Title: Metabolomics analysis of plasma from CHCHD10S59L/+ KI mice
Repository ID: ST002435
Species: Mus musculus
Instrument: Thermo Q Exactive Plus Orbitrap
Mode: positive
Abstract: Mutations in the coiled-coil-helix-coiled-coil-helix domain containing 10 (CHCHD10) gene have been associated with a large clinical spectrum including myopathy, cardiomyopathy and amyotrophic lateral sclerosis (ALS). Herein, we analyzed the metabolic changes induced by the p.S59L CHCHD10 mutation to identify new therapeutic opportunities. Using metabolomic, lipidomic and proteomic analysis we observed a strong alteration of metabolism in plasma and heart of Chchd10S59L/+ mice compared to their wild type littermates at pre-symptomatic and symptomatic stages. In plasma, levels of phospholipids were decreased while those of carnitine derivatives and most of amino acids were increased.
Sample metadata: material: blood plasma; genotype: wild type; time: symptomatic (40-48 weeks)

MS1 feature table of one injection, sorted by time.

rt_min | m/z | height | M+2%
6.37 | 167.093 | 5.7e5 | -
6.37 | 246.134 | 5.6e5 | -
6.37 | 223.142 | 1.8e6 | -
6.37 | 128.071 | 1.3e6 | -
6.37 | 323.195 | 1.0e6 | -
6.37 | 317.184 | 7.2e5 | -
6.37 | 196.145 | 5.7e5 | -
6.38 | 181.109 | 5.1e5 | -
6.38 | 113.071 | 5.0e5 | -
6.38 | 102.092 | 1.3e6 | -
6.39 | 151.116 | 5.1e5 | -
6.39 | 211.069 | 2.1e6 | -
6.39 | 230.064 | 1.8e6 | -
6.40 | 176.128 | 1.4e6 | -
6.40 | 169.986 | 1.4e6 | -
6.41 | 327.117 | 1.1e6 | -
6.42 | 61.041 | 1.2e6 | -
6.44 | 128.071 | 1.3e6 | -
6.44 | 176.042 | 5.2e5 | -
6.45 | 150.078 | 5.6e5 | -
6.45 | 246.207 | 1.4e6 | -
6.45 | 533.106 | 1.0e6 | -
6.46 | 119.050 | 1.6e6 | -
6.46 | 146.118 | 7.7e5 | -
6.46 | 88.076 | 1.1e6 | -
6.46 | 150.059 | 9.9e5 | -
6.46 | 126.022 | 6.2e5 | -
6.47 | 465.119 | 1.2e6 | -
6.48 | 86.105 | 6.9e5 | -
6.49 | 86.061 | 5.5e5 | -
6.49 | 397.131 | 2.6e6 | -
6.49 | 147.044 | 1.3e6 | -
6.49 | 502.294 | 8.7e5 | -
6.49 | 686.184 | 5.6e5 | -
6.50 | 447.111 | 9.9e5 | -
6.50 | 132.087 | 9.2e5 | -
6.50 | 116.071 | 2.5e6 | -
6.50 | 61.041 | 1.2e6 | -
6.50 | 618.196 | 6.3e5 | -
6.51 | 146.082 | 3.5e6 | -
